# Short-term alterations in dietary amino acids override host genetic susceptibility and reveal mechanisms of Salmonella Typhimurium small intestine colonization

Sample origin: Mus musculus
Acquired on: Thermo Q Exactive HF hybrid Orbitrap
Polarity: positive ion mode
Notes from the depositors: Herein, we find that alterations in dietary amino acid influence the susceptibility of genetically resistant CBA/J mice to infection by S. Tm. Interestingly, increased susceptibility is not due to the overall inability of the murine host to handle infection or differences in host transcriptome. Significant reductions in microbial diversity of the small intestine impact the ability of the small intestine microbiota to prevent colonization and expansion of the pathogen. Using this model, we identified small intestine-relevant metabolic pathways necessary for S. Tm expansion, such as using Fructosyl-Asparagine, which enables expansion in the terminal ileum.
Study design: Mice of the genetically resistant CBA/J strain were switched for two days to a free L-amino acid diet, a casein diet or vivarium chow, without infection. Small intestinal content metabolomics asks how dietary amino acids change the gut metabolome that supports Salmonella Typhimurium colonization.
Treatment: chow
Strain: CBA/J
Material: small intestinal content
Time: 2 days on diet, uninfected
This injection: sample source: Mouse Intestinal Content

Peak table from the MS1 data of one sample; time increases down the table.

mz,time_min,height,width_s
418.1718,8.51,4.4e5,6
317.2181,8.51,7.9e5,6
399.1871,8.52,1.4e6,5
575.2799,8.52,1.1e6,4
258.1083,8.52,3.9e5,5
246.1083,8.52,3.9e5,4
414.1979,8.52,6.9e5,5
351.1582,8.52,6.2e5,7
469.2402,8.52,4.0e5,6
168.0767,8.53,3.2e6,2
561.2134,8.53,9.3e5,3
369.1878,8.53,5.6e5,5
529.2614,8.53,6.2e5,6
384.1874,8.54,1.8e6,6
198.0873,8.54,8.4e5,5
449.1874,8.54,4.4e5,7
343.1722,8.54,2.5e6,6
261.2001,8.54,8.1e5,5
630.3817,8.54,7.2e5,5
223.1440,8.55,7.6e5,5
446.1514,8.55,1.2e6,5
206.6535,8.55,5.7e5,2
145.1194,8.56,1.3e6,6
316.1501,8.56,6.8e5,7
268.1654,8.56,5.7e5,6
358.1832,8.56,7.5e5,11
227.0637,8.56,4.2e5,5
328.1500,8.57,7.5e5,4
475.2410,8.57,6.2e5,5
332.1449,8.57,5.8e5,7
189.1346,8.57,6.6e5,5
163.0713,8.57,6.6e5,5
394.1901,8.57,4.8e5,5
319.1498,8.57,1.4e6,5
375.2235,8.57,1.2e6,8
571.3196,8.57,6.2e5,5
361.1715,8.58,7.0e5,5
454.2028,8.58,3.7e5,6
357.1766,8.59,7.5e5,9
274.1872,8.60,2.0e6,5
361.2442,8.60,1.3e6,6
638.8297,8.60,6.1e5,5
304.1137,8.60,4.9e5,5
74.0964,8.61,3.5e6,9
473.2829,8.61,2.6e6,5
207.0976,8.61,1.5e6,6
103.1230,8.61,1.4e6,1
346.1718,8.61,5.6e5,4
289.1028,8.61,4.0e5,4
206.6536,8.61,1.4e6,5
854.4036,8.62,9.9e5,5
128.0705,8.62,5.8e5,6
327.1232,8.62,5.8e5,5
95.0606,8.62,3.8e5,13
255.1338,8.63,1.0e6,6
377.1663,8.63,4.0e5,10
216.1469,8.64,2.3e6,5
175.0795,8.64,5.4e5,4
103.1230,8.64,3.2e6,3
240.0978,8.64,1.0e6,6
403.2297,8.64,8.4e5,8
334.1242,8.64,2.0e6,5
190.0822,8.64,7.6e5,5
242.1134,8.64,4.9e5,8
235.0924,8.65,8.2e5,5
617.3614,8.65,7.9e5,5
203.1391,8.66,1.3e6,5
234.1084,8.66,1.0e6,5
248.1240,8.66,5.9e5,5
275.1249,8.66,5.6e5,6
239.1501,8.67,1.1e6,6
332.1561,8.67,6.9e5,5
462.2191,8.67,4.0e5,7
388.2551,8.67,1.6e6,5
728.3405,8.67,5.4e5,4
286.1759,8.67,4.1e5,5
174.1601,8.68,1.1e6,8
716.8927,8.68,7.5e5,4
204.0979,8.68,5.0e5,5
375.2350,8.68,4.1e5,5
501.2300,8.68,3.9e5,8
301.1505,8.68,1.1e6,8
561.2288,8.68,4.0e5,5
259.1288,8.69,2.9e6,5
198.0873,8.69,6.1e5,8
273.1555,8.69,6.1e5,5
180.1318,8.69,4.1e5,2
372.1875,8.70,1.1e6,18
474.2926,8.70,4.0e5,5
416.2613,8.70,2.0e6,5
266.0869,8.71,5.2e5,4
239.1389,8.71,4.1e5,5
389.1664,8.71,8.7e5,8
358.1718,8.71,8.1e5,7
437.2141,8.71,4.3e5,5
206.6536,8.71,4.3e5,3
349.1603,8.72,4.2e5,5
74.0964,8.72,3.6e6,2
179.6271,8.72,5.3e5,3
348.1399,8.72,4.4e5,6
417.2645,8.72,3.9e5,5
269.1131,8.72,2.4e6,6
359.1672,8.72,4.7e5,4
287.1348,8.73,2.1e6,5
185.1285,8.73,1.1e6,6
338.1820,8.73,4.3e5,5
369.2494,8.73,1.0e6,7
358.2468,8.73,6.1e5,7
180.1320,8.74,6.7e5,3
572.3399,8.74,8.2e5,5
409.2079,8.74,5.2e5,7
356.1926,8.74,4.5e5,7
253.0930,8.75,1.4e6,5
317.2182,8.75,4.9e5,5
343.2338,8.75,4.3e5,7
265.1294,8.75,1.3e6,6
330.1769,8.75,7.6e5,6
788.3415,8.75,5.5e5,4
161.1285,8.75,9.0e5,5
391.1708,8.75,6.6e5,5
307.1497,8.76,5.2e5,8
367.1208,8.76,3.8e5,7
175.1442,8.77,1.5e6,6
306.1294,8.77,1.1e6,6
435.2019,8.77,5.3e5,4
768.3306,8.77,4.3e5,4
402.2708,8.77,3.8e5,4
180.1320,8.77,3.7e5,2
530.3044,8.78,3.1e6,5
625.8220,8.78,7.0e5,5
341.1818,8.78,1.6e6,5
553.2615,8.78,5.4e5,10
445.2766,8.78,5.0e5,4
337.1439,8.79,2.2e6,6
277.1029,8.79,1.5e6,5
391.1863,8.79,6.6e5,6
375.2236,8.79,1.6e6,6
287.1236,8.79,8.4e5,5
315.1661,8.80,1.8e6,5
375.1984,8.80,8.6e5,5
276.1190,8.80,2.4e6,5
304.1503,8.80,2.3e6,5
163.0713,8.81,5.6e5,5
361.1715,8.81,4.1e5,6
262.1033,8.81,3.3e6,6
365.1818,8.82,2.3e6,5
204.0980,8.82,6.9e5,4
235.0924,8.82,5.0e5,5
873.4134,8.82,8.1e5,6
575.2982,8.82,6.0e5,5
274.1872,8.82,2.7e6,5
244.1292,8.82,6.5e5,6
304.1614,8.83,2.6e6,6
205.0820,8.83,2.4e6,5
320.1451,8.84,1.3e6,7
347.2287,8.84,5.3e5,6
366.1850,8.84,4.4e5,6
288.1189,8.84,4.2e5,12
331.2338,8.84,7.8e5,5
170.0924,8.85,7.1e5,9
347.1923,8.86,7.4e5,6
981.9788,8.87,7.2e5,5
249.1081,8.87,4.1e5,5
234.1085,8.88,1.6e6,5
187.0714,8.88,5.3e5,7
297.1444,8.89,3.8e5,6
415.1934,8.89,1.1e6,5
359.1672,8.89,4.4e5,6
442.1928,8.89,4.2e5,7
373.2444,8.89,1.6e6,6
189.1347,8.89,6.4e5,5
505.2691,8.89,4.5e5,4
328.1059,8.90,9.0e5,28
257.1243,8.90,7.1e5,4
258.1085,8.90,8.7e5,5
871.9460,8.90,8.0e5,5
287.1349,8.90,7.4e5,5
260.1434,8.90,4.3e5,6
276.1383,8.91,1.2e6,5
187.1260,8.91,7.6e5,6
344.1563,8.91,4.9e5,8
517.2253,8.91,4.0e5,6
317.2183,8.91,6.9e5,5
286.6687,8.91,6.6e5,5
528.1616,8.92,9.8e5,7
872.4475,8.92,7.8e5,4
289.0916,8.92,5.3e5,5
417.2706,8.92,9.0e5,6
343.1234,8.93,2.1e6,5
189.1710,8.93,2.0e6,5
127.0389,8.93,1.4e6,5
97.0286,8.93,1.1e6,5
85.0288,8.93,1.1e6,5
145.0496,8.93,8.4e5,5
316.1866,8.93,5.0e5,4
476.1986,8.93,4.0e5,9
309.1291,8.93,3.8e5,6
303.1186,8.93,1.4e6,5
242.1135,8.93,1.1e6,6
305.1454,8.93,8.2e5,6
505.1761,8.93,2.3e6,5
523.2063,8.93,1.8e6,5
342.1394,8.93,9.9e5,5
406.1455,8.93,9.1e5,5
305.1606,8.93,6.9e5,5
450.2556,8.93,6.8e5,12
1026.3711,8.93,5.3e5,4
487.1656,8.93,4.9e5,5
485.2353,8.93,4.7e5,7
725.8274,8.94,6.4e5,5
470.2356,8.94,4.7e5,5
72.0808,8.95,1.3e6,5
157.1085,8.96,7.9e5,5
89.1077,8.96,7.0e5,5
531.3137,8.96,6.2e5,5
218.1500,8.96,4.7e5,9
726.3287,8.96,4.2e5,4
342.2022,8.96,3.8e5,5
425.2392,8.96,1.3e6,7
646.8091,8.96,4.3e5,6
319.1247,8.97,9.4e5,6
161.1285,8.98,1.9e6,3
144.1020,8.98,5.2e5,7
255.0645,8.99,5.0e5,4
274.1032,8.99,4.7e5,9
403.2550,9.00,1.1e6,5
279.1339,9.00,4.3e5,5
246.1813,9.00,3.4e6,4
350.1821,9.00,5.5e5,6
365.1054,9.00,4.6e5,5
374.1657,9.01,4.0e5,6
446.1516,9.01,7.7e5,6
360.1499,9.02,2.7e6,5
305.1343,9.02,2.1e6,5
433.2040,9.03,4.6e5,6
347.1560,9.03,6.8e5,6
671.3575,9.03,6.6e5,6
359.2287,9.03,5.3e5,5
356.1927,9.03,3.8e5,8
401.1778,9.04,1.3e6,5
193.0820,9.04,9.7e5,5
327.2025,9.04,3.8e5,6
262.1033,9.04,7.8e5,6
615.2731,9.04,6.8e5,5
501.2302,9.04,3.8e5,9
234.1085,9.05,1.9e6,5
492.1922,9.05,1.8e6,6
670.8560,9.05,1.0e6,6
359.1559,9.05,5.2e5,14
256.1655,9.05,8.8e5,6
310.1131,9.05,6.6e5,15
392.1297,9.06,8.0e5,6
318.1295,9.06,7.5e5,7
820.8679,9.06,4.0e5,6
276.1553,9.06,1.2e6,6
491.2247,9.06,7.4e5,5
391.1457,9.06,7.1e5,6
358.1718,9.06,4.6e5,6
750.8826,9.07,3.4e6,5
500.9243,9.07,1.4e6,6
336.1399,9.07,6.9e5,6
364.1347,9.08,5.5e5,5
308.1338,9.08,9.2e5,7
458.2354,9.08,5.9e5,8
261.1193,9.09,2.7e6,4
501.2587,9.09,1.2e6,6
333.1402,9.09,9.2e5,11
370.1719,9.09,5.3e5,7
145.0608,9.09,5.0e5,4
767.2559,9.09,4.6e5,4
751.3841,9.09,2.9e6,5
398.2032,9.09,2.0e6,5
188.1156,9.09,2.0e6,5
220.0928,9.09,9.6e5,5
360.0697,9.09,7.9e5,6
430.2295,9.09,5.6e5,5
334.1242,9.09,5.3e5,5
360.1034,9.09,3.8e5,5
321.1291,9.10,8.5e5,21
295.1135,9.10,7.2e5,25
376.2268,9.10,9.6e5,5
695.2348,9.11,1.8e6,4
244.1291,9.11,1.2e6,4
422.2493,9.11,4.3e5,9
343.1233,9.11,1.2e6,5
261.1444,9.11,8.8e5,4
330.1181,9.11,8.0e5,4
525.2665,9.11,6.7e5,4
325.1127,9.12,2.4e6,5
459.2922,9.12,2.2e6,5
1026.3709,9.12,4.8e5,4
347.1923,9.12,1.0e6,5
241.0487,9.12,7.2e5,5
127.0389,9.12,5.0e5,5
487.1655,9.12,4.1e5,4
189.1710,9.13,1.4e6,5
505.1760,9.13,9.2e5,5
428.1762,9.13,5.7e5,10
147.1128,9.13,6.4e5,5
217.0819,9.13,4.6e5,7
97.0286,9.14,4.8e5,8
363.1507,9.14,3.9e5,9
739.2610,9.14,5.1e5,4
554.3112,9.14,8.3e5,5
265.2385,9.15,1.2e6,8
607.2188,9.15,4.9e5,3
372.2127,9.16,6.5e5,5
440.1453,9.16,6.4e5,7
461.1973,9.16,4.3e5,4
157.0739,9.16,4.2e5,6
572.2295,9.16,5.8e5,4
651.2451,9.16,4.4e5,4
163.0600,9.17,5.9e5,7
85.0288,9.17,5.3e5,8
175.1141,9.17,6.8e5,2
158.0924,9.17,5.6e5,2
145.0495,9.17,3.8e5,8
93.0549,9.17,4.3e5,5
598.7986,9.18,1.0e6,6
290.2072,9.18,1.2e6,5
157.0804,9.19,1.8e6,1
591.2717,9.19,1.5e6,4
257.1970,9.19,4.4e5,8
345.1402,9.20,5.4e5,9
292.1137,9.20,2.8e6,6
320.1087,9.20,2.7e6,11
116.0705,9.20,9.5e5,7
110.0712,9.21,3.1e6,5
176.1161,9.21,2.1e6,5
130.0975,9.21,1.5e6,6
260.1716,9.21,7.6e5,5
349.2304,9.21,5.9e5,3
678.0091,9.21,5.7e5,4
158.0924,9.21,7.9e5,5
677.3407,9.21,7.1e5,5
319.1246,9.22,7.4e5,6
1016.5100,9.22,4.4e5,5
1015.5073,9.23,5.8e5,5
389.2140,9.24,6.1e5,6
262.1761,9.24,4.1e5,11
558.2516,9.24,7.4e5,6
361.1827,9.24,6.0e5,6
433.2040,9.25,1.2e6,6
175.1238,9.25,4.6e5,3
447.7500,9.25,9.3e5,6
505.1761,9.25,4.4e5,5
333.1402,9.26,8.8e5,6
176.1161,9.26,7.9e5,2
220.0928,9.27,6.4e5,4
448.2517,9.27,4.4e5,5
618.3203,9.27,7.8e5,5
311.1599,9.27,6.3e5,5
421.1563,9.28,4.2e5,7
228.0978,9.28,8.9e5,8
485.2353,9.28,4.7e5,5
568.2836,9.29,1.2e6,5
333.2130,9.29,7.1e5,5
276.1189,9.29,3.7e5,5
674.2624,9.30,5.1e5,5
733.3621,9.31,1.2e6,5
358.1970,9.31,8.8e5,5
786.8779,9.31,7.7e5,5
360.2238,9.32,4.3e5,6
310.1144,9.32,1.0e6,5
329.1930,9.32,9.0e5,6
303.1662,9.32,9.0e5,7
248.0877,9.32,8.1e5,5
323.1283,9.33,1.6e6,6
247.1037,9.33,7.8e5,5
453.2089,9.34,4.5e5,5
273.1192,9.35,9.3e5,5
827.9898,9.35,9.7e5,5
686.3100,9.35,4.2e5,4
500.2460,9.36,5.9e5,7
360.1498,9.36,1.2e6,6
420.1627,9.36,4.6e5,6
669.3311,9.36,4.3e5,5
375.1508,9.37,5.7e5,7
565.7663,9.37,5.6e5,5
234.1812,9.37,1.6e6,7
74.0964,9.38,3.3e6,17
148.1161,9.38,1.3e6,1
297.1444,9.38,1.1e6,6
623.3144,9.38,7.1e5,6
244.1656,9.39,2.9e6,14
317.1930,9.39,6.7e5,6
651.2815,9.40,1.3e6,4
249.0717,9.42,2.9e6,6
129.1022,9.42,9.4e5,5
495.2406,9.42,4.1e5,4
579.2394,9.42,6.0e5,5
244.1656,9.43,2.8e6,5
175.1190,9.43,2.3e6,8
174.1350,9.43,1.1e6,5
237.0539,9.43,5.0e5,5
317.0107,9.44,6.0e5,5
496.2247,9.44,4.4e5,4
349.1352,9.44,1.7e6,6
213.0982,9.44,8.3e5,1
267.1338,9.44,4.1e5,6
